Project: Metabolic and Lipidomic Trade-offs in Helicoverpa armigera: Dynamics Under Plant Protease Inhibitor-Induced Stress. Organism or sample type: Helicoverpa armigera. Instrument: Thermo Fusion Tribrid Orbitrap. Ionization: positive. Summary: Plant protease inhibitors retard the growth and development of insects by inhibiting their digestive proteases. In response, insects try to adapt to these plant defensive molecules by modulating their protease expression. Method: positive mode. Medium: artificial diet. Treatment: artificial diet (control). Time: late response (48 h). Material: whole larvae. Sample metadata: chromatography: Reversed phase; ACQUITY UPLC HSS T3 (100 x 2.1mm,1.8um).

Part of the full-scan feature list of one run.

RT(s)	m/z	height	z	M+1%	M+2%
969	391.2845	1.5e5	-	-	-
969	353.2324	1.1e5	-	-	-
969	1005.8834	1.0e5	1	49	-
969	969.8265	6.4e4	1	54	-
969	924.8884	6.1e4	-	-	-
969	385.3510	5.6e4	-	-	-
969	571.4617	3.7e4	-	-	-
971	1000.9283	3.4e5	1	83	-
971	903.7411	6.8e4	-	-	-
971	548.5043	5.5e4	-	-	-
973	1040.9600	6.6e4	1	105	-
974	918.8868	5.2e4	1	63	-
976	1014.9440	5.7e5	1	88	-
976	1017.9498	6.9e4	-	-	-
976	392.2878	4.1e4	-	-	-
978	993.8830	7.5e5	1	70	23
978	983.8419	1.8e5	1	62	29
978	1019.8989	1.5e5	1	61	-
978	1009.8574	1.0e5	1	82	32
982	879.7425	3.7e5	1	57	-
982	854.7301	5.2e4	-	-	-
982	447.3471	4.4e4	-	-	-
986	862.8597	2.8e5	1	69	22
988	1002.9437	2.5e5	1	86	-
988	438.3792	9.6e4	-	-	-
990	976.9277	5.6e5	1	71	28
990	981.8830	1.3e5	1	83	-
990	853.7271	9.9e4	-	-	-
990	877.7265	9.7e4	-	-	-
990	1007.8984	7.8e4	1	74	-
990	1028.9596	6.1e4	1	92	-
995	876.7423	4.8e4	-	-	-
995	419.3158	4.7e4	-	-	-
995	1051.0012	4.1e4	1	77	-
997	905.7583	1.5e5	-	-	-
997	536.8027	4.0e4	-	-	-
999	991.9470	3.7e5	1	43	10
999	1016.9594	2.7e5	1	75	-
999	996.9023	1.2e5	1	38	-
999	1021.9142	7.9e4	1	73	-
999	1042.9751	7.1e4	1	78	-
999	400.8275	4.0e4	-	-	-
1001	682.8067	1.3e5	-	-	-
1001	410.8564	1.3e5	-	-	-
1001	742.7625	5.1e4	-	-	-
1001	402.8246	3.9e4	-	-	-
1004	872.7114	6.5e5	1	57	17
1004	707.4921	1.4e5	-	-	-
1004	593.5987	7.4e4	-	-	-
1004	740.7656	5.2e4	-	-	-
1006	604.7904	5.0e4	-	-	-
1008	478.8439	9.1e4	-	-	-
1008	890.8912	5.4e4	1	69	-
1010	537.5359	1.5e5	-	-	-
1010	1004.9597	1.0e5	1	63	27
1010	412.8534	8.8e4	-	-	-
1010	566.5707	7.9e4	1	21	-
1010	846.6961	4.4e4	1	57	-
1010	1030.9754	4.4e4	1	77	-
1012	672.7780	4.8e4	-	-	-
1012	1014.7128	4.2e4	-	-	-
1017	674.7748	4.8e4	-	-	-
1017	1012.7156	4.2e4	-	-	-
1017	899.7299	4.1e4	-	-	-
1017	709.8258	3.8e4	-	-	-
1021	614.8191	1.2e5	-	-	-
1021	1018.9753	9.3e4	1	87	29
1021	1044.9909	4.4e4	1	86	-
1021	414.2698	4.3e4	-	-	-
1021	469.3291	3.6e4	-	-	-
1022	406.3293	3.6e5	1	24	-
1022	565.5672	2.0e5	-	-	-
1022	616.8160	8.0e4	-	-	-
1022	820.7787	7.7e4	-	-	-
1022	708.4957	7.6e4	-	-	-
1022	898.7285	6.9e4	-	-	-
1022	538.5393	6.8e4	-	-	-
1022	751.7948	4.0e4	-	-	-
1026	888.7664	7.6e4	-	-	-
1030	546.8315	1.2e5	-	-	-
1030	686.4399	7.2e4	-	-	-
1030	276.1959	5.4e4	-	-	-
1030	437.8754	4.1e4	-	-	-
1032	810.7506	5.0e4	-	-	-
1032	946.7254	4.7e4	-	-	-
1033	352.8976	1.9e5	-	-	-
1033	606.7872	4.4e4	-	-	-
1033	538.7997	4.1e4	-	-	-
1033	505.8629	3.9e4	-	-	-
1035	433.2564	4.2e4	-	-	-
1035	342.8688	4.0e4	-	-	-
1037	573.8506	3.9e4	-	-	-
1039	548.8285	7.5e4	-	-	-
1039	480.8409	6.0e4	-	-	-
1039	944.7284	4.7e4	-	-	-
1039	808.7544	4.2e4	-	-	-
1039	641.8381	4.0e4	-	-	-
1041	413.2664	1.5e5	-	-	-
1041	750.7943	1.4e5	-	-	-
1042	685.4365	1.6e5	-	-	-
1042	818.7819	1.1e5	1	32	-
1044	254.1726	5.1e4	-	-	-
1046	789.8026	3.8e4	-	-	-
1048	422.8822	1.2e5	-	-	-
1048	684.8035	8.0e4	-	-	-
1050	886.7687	1.1e5	1	33	-
1050	752.7912	8.8e4	-	-	-
1050	354.8947	6.8e4	-	-	-
1051	1022.7446	7.7e4	-	-	-
1051	559.5180	5.6e4	-	-	-
1051	777.8135	3.6e4	-	-	-
1053	954.7570	9.3e4	-	-	-
1053	1090.7319	7.7e4	1	33	66
1055	587.5494	6.0e4	-	-	-
1055	1024.7417	5.6e4	-	-	-
1055	858.7894	3.8e4	-	-	-
1057	511.3279	2.2e5	1	18	-
1057	577.3675	1.6e5	2	60	-
1057	599.3806	1.5e5	2	62	-
1057	794.8172	7.7e4	1	65	-
1057	956.7543	6.4e4	-	-	-
1057	1158.7196	6.0e4	-	-	-
1057	515.8917	4.5e4	-	-	-
1057	891.7844	4.4e4	1	81	-
1057	925.7785	3.7e4	1	75	-
1057	824.7951	3.7e4	-	-	-
1059	643.4070	9.6e4	2	62	-
1059	829.8118	7.4e4	-	-	-
1059	726.8297	5.9e4	1	72	-
1059	1160.7171	4.6e4	-	-	-
1061	621.8956	7.2e4	-	-	-
1061	665.4201	6.3e4	-	-	-
1061	687.4319	4.3e4	2	61	-
1061	709.4463	4.0e4	-	-	-
